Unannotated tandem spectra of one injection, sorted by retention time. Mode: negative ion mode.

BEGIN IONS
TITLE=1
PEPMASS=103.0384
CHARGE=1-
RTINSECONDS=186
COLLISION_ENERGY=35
57.0330 450
59.0123 10
60.0074 21
85.0277 33
101.0227 25
103.0383 999
END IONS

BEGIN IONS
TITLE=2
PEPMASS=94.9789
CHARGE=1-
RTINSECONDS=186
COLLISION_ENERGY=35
76.9684 999
94.9789 624
END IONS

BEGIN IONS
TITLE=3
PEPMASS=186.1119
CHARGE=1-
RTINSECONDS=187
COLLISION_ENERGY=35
68.0489 31
74.0231 56
79.9557 28
87.0436 24
97.0642 75
107.0485 101
112.0389 54
114.0907 43
115.9597 23
125.0583 28
125.0954 999
126.0989 31
142.0644 250
142.1220 57
143.0686 26
168.1012 39
186.1118 774
END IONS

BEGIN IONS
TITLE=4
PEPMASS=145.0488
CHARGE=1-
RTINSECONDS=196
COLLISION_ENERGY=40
59.0122 745
68.9940 649
71.0486 782
85.0278 894
87.0074 999
END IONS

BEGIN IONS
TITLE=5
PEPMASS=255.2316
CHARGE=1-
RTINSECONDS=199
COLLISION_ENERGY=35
255.0878 8
255.1116 5
255.2314 999
255.2888 8
END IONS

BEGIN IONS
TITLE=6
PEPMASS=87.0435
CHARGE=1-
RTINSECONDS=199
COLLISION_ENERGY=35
59.0122 11
87.0435 999
END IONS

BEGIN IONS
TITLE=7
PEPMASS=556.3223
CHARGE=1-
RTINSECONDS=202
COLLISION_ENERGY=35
78.9574 332
96.9679 52
110.9837 29
111.9550 46
124.9991 226
136.9991 29
151.0150 23
152.9942 635
163.0151 44
171.0051 36
179.0093 47
180.0177 82
238.0845 22
255.2315 999
409.2332 68
419.2559 22
435.2531 31
464.2758 39
END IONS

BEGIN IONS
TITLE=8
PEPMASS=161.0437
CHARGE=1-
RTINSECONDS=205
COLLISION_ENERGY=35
69.0919 62
80.9632 127
95.0083 77
96.9644 158
101.0226 77
119.0486 999
120.0521 85
136.0056 153
END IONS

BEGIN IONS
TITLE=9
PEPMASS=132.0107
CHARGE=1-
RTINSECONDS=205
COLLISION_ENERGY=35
56.9090 60
57.9214 55
61.0247 55
71.0123 335
72.9913 302
73.0280 119
80.9635 999
87.0071 264
87.0435 70
91.0488 127
115.9191 243
END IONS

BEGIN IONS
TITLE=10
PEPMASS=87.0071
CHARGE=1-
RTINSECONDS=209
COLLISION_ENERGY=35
59.0123 80
59.9835 31
87.0071 999
END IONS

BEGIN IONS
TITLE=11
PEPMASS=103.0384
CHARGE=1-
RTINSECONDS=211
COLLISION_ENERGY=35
57.0331 487
59.0122 45
60.0075 29
85.0279 26
101.0226 26
103.0383 999
END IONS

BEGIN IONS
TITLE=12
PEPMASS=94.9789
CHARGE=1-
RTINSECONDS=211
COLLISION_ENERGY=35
76.9684 999
94.9789 554
END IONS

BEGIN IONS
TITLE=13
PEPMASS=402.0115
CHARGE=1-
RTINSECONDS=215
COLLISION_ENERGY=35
51.9176 26
79.9556 226
80.9635 228
84.9331 35
132.0439 56
212.0008 999
213.0027 59
232.7730 30
239.0281 27
278.1106 31
END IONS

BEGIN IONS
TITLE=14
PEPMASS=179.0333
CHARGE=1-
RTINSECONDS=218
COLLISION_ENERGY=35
62.9626 575
72.9915 47
80.9634 155
80.9730 26
104.0101 31
108.0437 99
119.0484 72
135.0433 97
138.0551 51
151.0148 999
157.0320 30
163.0382 172
END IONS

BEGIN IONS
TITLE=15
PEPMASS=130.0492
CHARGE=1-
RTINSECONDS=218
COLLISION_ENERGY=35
58.0282 25
74.0232 35
86.0231 21
88.0387 999
89.0420 25
130.0492 114
END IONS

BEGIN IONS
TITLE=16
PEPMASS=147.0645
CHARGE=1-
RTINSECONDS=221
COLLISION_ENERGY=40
54.0173 129
59.0122 999
70.0282 191
85.0276 163
87.0072 263
101.0592 312
147.0651 666
END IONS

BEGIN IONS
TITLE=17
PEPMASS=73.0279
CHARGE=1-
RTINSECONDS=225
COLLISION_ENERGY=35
72.9915 25
73.0278 999
END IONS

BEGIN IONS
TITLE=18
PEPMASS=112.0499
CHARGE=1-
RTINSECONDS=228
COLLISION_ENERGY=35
68.9941 68
69.0079 9
110.0339 8
112.0499 999
END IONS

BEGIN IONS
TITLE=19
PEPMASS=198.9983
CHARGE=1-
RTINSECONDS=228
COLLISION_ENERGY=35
58.9923 214
68.9941 225
124.0059 28
128.9951 999
130.9909 30
146.9858 135
180.9427 27
181.1330 329
END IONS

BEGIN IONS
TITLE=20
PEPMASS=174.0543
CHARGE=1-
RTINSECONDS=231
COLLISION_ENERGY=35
74.0230 180
78.9572 46
87.0069 51
93.0328 60
94.0275 54
94.0363 47
101.0590 139
106.9521 44
114.0539 45
116.0338 76
128.0490 83
129.0538 47
130.0644 999
130.0856 59
131.0690 134
155.9456 167
156.9419 120
174.0546 74
END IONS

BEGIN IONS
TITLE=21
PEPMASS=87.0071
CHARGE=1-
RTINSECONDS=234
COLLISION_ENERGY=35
50.0037 24
59.0122 78
87.0071 999
END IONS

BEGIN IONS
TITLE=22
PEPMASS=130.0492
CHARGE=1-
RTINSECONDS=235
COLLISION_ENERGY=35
50.9911 229
57.0328 251
71.0124 261
88.0388 727
115.9187 999
END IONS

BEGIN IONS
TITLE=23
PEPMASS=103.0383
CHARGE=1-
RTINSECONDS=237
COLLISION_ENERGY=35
59.0123 999
103.0383 285
END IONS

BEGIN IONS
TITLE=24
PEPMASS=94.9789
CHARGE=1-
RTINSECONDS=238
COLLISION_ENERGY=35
76.9683 999
94.9789 556
END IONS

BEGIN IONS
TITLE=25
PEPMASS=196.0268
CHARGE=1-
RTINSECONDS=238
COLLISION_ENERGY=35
62.9624 12
79.9557 62
80.9635 43
80.9730 25
88.0390 15
106.9790 69
124.0057 388
152.0006 266
196.0269 999
END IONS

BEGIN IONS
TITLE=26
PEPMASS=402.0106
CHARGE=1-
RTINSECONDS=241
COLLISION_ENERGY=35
62.9622 291
80.9637 367
85.0336 300
97.0799 324
166.0166 957
181.0490 396
183.0411 999
198.9525 387
212.0007 669
END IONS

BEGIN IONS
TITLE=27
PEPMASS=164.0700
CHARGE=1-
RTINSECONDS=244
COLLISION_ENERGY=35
72.0075 303
103.0537 43
119.0484 24
121.0279 22
147.0435 999
148.0467 46
164.0700 532
END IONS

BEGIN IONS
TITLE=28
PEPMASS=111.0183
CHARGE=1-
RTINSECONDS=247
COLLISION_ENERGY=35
79.9556 29
111.0183 999
END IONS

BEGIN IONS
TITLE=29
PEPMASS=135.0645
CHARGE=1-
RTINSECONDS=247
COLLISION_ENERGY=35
55.0174 50
69.0330 95
71.0122 81
85.0278 154
87.0435 999
88.0467 28
103.0380 20
135.0645 123
END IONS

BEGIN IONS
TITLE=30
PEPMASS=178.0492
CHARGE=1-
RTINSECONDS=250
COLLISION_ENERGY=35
52.9848 49
57.0728 47
59.0122 98
71.0121 93
78.9574 144
79.9559 103
80.9634 46
89.0228 999
90.0261 70
134.9712 64
135.0635 61
148.9993 917
161.0441 57
END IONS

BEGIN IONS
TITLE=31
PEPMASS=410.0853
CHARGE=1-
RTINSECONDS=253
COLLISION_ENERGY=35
79.9555 43
106.9789 22
147.0432 21
164.0699 103
166.0162 999
END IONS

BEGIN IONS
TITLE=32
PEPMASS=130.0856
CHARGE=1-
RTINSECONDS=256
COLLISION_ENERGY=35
58.0283 15
84.0801 5
88.0387 53
130.0855 999
END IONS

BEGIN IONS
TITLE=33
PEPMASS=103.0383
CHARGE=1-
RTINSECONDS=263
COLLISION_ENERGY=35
57.0331 22
59.0123 999
73.0279 668
103.0383 357
END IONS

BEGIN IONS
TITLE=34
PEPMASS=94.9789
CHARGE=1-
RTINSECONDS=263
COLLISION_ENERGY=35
76.9684 999
94.9789 505
END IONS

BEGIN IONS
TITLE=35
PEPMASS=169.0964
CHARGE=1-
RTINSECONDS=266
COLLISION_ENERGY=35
66.0332 29
68.0125 21
71.0121 62
75.0553 16
81.9514 19
90.0331 43
97.0640 18
99.0432 54
125.0953 49
126.0903 19
130.0856 415
140.0695 24
142.1218 52
150.9868 19
151.0386 42
154.9124 19
169.0965 999
END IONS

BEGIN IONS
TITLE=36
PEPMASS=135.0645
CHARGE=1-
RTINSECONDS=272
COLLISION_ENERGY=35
55.0174 58
69.0330 94
71.0122 77
85.0278 164
87.0434 999
92.0237 261
103.0384 28
135.0641 139
END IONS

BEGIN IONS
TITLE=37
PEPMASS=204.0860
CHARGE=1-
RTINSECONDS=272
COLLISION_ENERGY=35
58.0282 65
60.9915 999
118.0291 62
142.0856 21
156.0655 27
158.0594 66
162.0753 42
164.0707 22
186.0542 30
186.0757 29
204.0865 40
END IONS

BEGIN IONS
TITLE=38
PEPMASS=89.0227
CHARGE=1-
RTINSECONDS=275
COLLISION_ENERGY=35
71.0123 35
87.0071 22
89.0227 999
END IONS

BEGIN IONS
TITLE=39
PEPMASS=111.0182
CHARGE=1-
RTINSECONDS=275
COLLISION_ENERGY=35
57.0331 86
68.9941 999
69.9848 92
85.0279 102
96.0073 162
END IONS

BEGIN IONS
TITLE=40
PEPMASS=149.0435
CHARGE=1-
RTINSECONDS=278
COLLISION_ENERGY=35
59.0121 57
72.9914 199
74.0229 25
75.0071 999
76.0105 22
80.8762 24
122.9741 37
127.1522 24
131.0331 176
145.8307 23
149.0439 699
END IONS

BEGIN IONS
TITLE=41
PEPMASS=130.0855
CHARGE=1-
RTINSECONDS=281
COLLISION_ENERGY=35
130.0399 15
130.0503 8
130.0855 999
130.1253 15
END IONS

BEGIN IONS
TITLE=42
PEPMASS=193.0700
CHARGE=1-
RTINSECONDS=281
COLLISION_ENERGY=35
55.0176 62
59.0123 365
71.0122 559
72.9916 186
73.0278 238
74.0232 64
76.9685 49
83.0124 196
85.0277 366
87.0068 68
93.0333 55
99.0074 60
100.0022 123
101.0226 999
113.0144 120
113.0230 245
118.0294 153
130.9905 59
END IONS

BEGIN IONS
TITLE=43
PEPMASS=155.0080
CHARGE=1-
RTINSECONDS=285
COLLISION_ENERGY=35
111.0183 999
112.0216 101
END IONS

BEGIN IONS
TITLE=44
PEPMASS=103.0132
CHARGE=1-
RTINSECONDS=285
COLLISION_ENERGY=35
57.0330 72
59.0123 281
59.0235 999
73.0279 540
END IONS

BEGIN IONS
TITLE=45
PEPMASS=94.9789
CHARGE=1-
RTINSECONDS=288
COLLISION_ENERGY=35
76.9684 999
94.9789 526
END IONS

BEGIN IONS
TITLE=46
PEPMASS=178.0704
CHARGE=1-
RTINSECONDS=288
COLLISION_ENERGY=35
60.9915 999
61.9868 85
116.0701 63
END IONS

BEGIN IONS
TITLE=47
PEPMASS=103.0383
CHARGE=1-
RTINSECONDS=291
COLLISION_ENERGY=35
57.0330 60
59.0123 421
59.0235 999
60.0075 39
73.0279 320
85.0278 21
103.0383 201
END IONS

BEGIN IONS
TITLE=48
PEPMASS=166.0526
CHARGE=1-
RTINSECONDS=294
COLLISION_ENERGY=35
68.9941 38
79.9557 354
80.9635 35
166.0526 999
END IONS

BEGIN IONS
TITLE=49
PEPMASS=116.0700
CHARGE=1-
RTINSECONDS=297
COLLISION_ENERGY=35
59.0124 23
59.9837 659
60.9915 244
71.0126 21
72.0439 129
72.9682 106
73.0279 138
74.0231 999
86.0230 110
88.0386 25
98.0232 69
116.0701 292
END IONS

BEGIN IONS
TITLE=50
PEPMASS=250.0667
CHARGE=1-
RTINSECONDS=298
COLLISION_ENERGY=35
58.0283 22
61.9868 999
125.0704 115
127.0495 125
143.0811 23
145.0602 121
166.0526 141
169.0602 85
187.0707 310
END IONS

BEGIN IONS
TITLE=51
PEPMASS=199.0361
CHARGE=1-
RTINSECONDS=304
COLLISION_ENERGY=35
58.9923 30
62.9625 999
68.9941 34
80.9730 295
128.9951 137
146.9856 22
199.0360 999
END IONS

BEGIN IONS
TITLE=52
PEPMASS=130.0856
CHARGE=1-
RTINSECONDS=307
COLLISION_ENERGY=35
130.0420 15
130.0643 9
130.0856 999
130.1232 14
END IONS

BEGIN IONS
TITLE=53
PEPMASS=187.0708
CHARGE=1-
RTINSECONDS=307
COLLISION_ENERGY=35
58.0283 354
81.0692 49
83.0596 23
84.0437 24
99.0798 71
101.0702 109
109.0391 31
115.0194 31
125.0702 999
126.0738 22
127.0495 736
128.0335 166
128.0531 29
143.0695 76
143.0809 67
145.0601 847
169.0603 174
187.0707 300
END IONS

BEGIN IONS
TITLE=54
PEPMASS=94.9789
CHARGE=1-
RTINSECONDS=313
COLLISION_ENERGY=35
76.9684 999
94.9789 488
END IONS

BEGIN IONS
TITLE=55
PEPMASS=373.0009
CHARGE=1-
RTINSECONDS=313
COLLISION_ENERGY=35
62.9625 214
80.9729 45
199.0361 999
END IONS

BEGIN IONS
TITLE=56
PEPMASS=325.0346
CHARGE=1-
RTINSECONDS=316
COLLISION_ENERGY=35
79.9556 26
124.9896 999
END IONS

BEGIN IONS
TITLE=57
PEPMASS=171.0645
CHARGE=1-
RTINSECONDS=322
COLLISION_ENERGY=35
58.0283 367
70.0282 221
71.0121 61
86.0599 66
87.0546 79
96.0074 196
99.0078 72
108.8771 61
111.0072 80
111.0799 85
113.0342 88
114.0182 344
129.0901 132
130.0494 111
131.0443 204
154.9456 563
154.9577 136
155.0445 999
END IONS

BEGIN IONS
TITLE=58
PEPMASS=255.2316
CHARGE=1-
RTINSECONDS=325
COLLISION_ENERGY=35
62.9625 42
255.2315 999
END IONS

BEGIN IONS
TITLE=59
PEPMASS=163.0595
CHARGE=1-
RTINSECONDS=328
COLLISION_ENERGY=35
57.0331 37
59.0123 97
71.0122 331
73.0278 86
83.0121 135
85.0278 144
89.0228 60
97.0277 36
101.0227 999
102.0261 26
113.0228 348
131.0333 99
143.0334 23
163.0595 579
END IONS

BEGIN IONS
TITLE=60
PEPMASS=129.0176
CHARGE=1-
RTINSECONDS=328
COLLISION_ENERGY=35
57.0331 398
58.9923 514
67.0173 999
68.0207 21
68.9941 435
71.0124 44
83.0123 54
85.0279 184
85.0643 26
86.0317 21
99.0074 27
129.0178 84
END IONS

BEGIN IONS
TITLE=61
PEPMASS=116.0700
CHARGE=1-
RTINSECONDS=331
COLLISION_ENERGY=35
116.0361 18
116.0701 999
116.0999 11
116.1080 10
END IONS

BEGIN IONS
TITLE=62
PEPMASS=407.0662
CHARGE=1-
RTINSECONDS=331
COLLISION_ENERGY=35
62.9625 579
80.9731 183
151.0151 44
161.0611 22
181.0258 40
199.0361 729
207.0226 52
225.0335 27
270.9930 83
279.1255 26
325.0854 196
343.0955 999
389.0561 192
407.0659 24
END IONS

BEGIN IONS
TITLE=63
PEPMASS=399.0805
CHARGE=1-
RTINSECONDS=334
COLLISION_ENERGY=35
62.9625 145
80.9729 27
199.0360 999
END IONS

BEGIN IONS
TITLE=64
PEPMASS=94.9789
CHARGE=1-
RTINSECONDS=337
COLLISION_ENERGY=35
76.9683 999
94.9789 451
END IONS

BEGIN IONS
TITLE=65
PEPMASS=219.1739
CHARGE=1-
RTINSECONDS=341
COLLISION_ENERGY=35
144.0435 8
219.1740 999
END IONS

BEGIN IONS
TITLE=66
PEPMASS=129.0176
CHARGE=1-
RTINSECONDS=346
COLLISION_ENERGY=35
59.0122 26
87.0434 34
88.0387 999
88.0624 20
89.0419 21
END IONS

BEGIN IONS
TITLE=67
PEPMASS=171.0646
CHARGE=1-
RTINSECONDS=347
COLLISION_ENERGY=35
58.0283 168
70.0282 97
71.0123 37
76.9682 38
87.0070 40
87.0547 29
96.0074 104
99.0068 30
111.0547 85
111.0798 26
113.0338 52
114.0180 139
127.0493 38
131.0444 80
150.0164 72
154.9457 999
155.0444 415
155.9449 130
END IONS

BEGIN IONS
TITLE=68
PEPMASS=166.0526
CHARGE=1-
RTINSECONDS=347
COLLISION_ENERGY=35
68.9941 54
79.9556 352
80.9635 32
166.0525 999
END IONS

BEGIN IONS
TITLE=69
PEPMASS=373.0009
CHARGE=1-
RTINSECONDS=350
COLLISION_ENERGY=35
62.9625 211
80.9729 51
85.0277 27
129.0176 92
151.0247 27
198.9525 108
199.0360 999
216.9632 27
END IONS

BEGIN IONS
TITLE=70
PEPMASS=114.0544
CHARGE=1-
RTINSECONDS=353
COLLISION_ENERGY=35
66.0332 16
71.0124 18
86.0231 6
114.0544 999
END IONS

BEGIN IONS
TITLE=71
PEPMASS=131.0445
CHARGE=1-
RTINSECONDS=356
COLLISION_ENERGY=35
73.0277 737
75.9137 386
88.0386 931
89.0425 409
90.0438 999
115.9187 727
END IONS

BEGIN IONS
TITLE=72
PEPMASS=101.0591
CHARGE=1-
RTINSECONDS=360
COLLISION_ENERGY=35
56.9942 815
57.0331 18
60.9915 431
71.0120 23
73.0280 30
99.0410 40
101.0591 999
END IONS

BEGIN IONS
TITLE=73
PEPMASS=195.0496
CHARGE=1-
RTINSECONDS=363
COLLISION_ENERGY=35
50.9592 202
75.0071 999
129.0174 301
138.1127 244
176.8933 244
176.9276 524
195.0489 682
END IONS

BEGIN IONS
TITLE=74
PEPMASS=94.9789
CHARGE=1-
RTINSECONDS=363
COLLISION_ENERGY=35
76.9684 999
94.9789 468
END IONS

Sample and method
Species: Mus musculus
Instrument: Thermo Q Exactive Orbitrap
Preparation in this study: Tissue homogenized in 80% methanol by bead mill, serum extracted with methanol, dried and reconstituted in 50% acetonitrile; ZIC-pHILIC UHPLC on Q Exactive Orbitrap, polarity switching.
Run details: health: diabetic pregnancy (hyperglycemic); material: maternal serum; time: embryonic day 15; treatment: 13C-glucose infusion of dam for 3 hours; genotype: Akita diabetic dam
Title: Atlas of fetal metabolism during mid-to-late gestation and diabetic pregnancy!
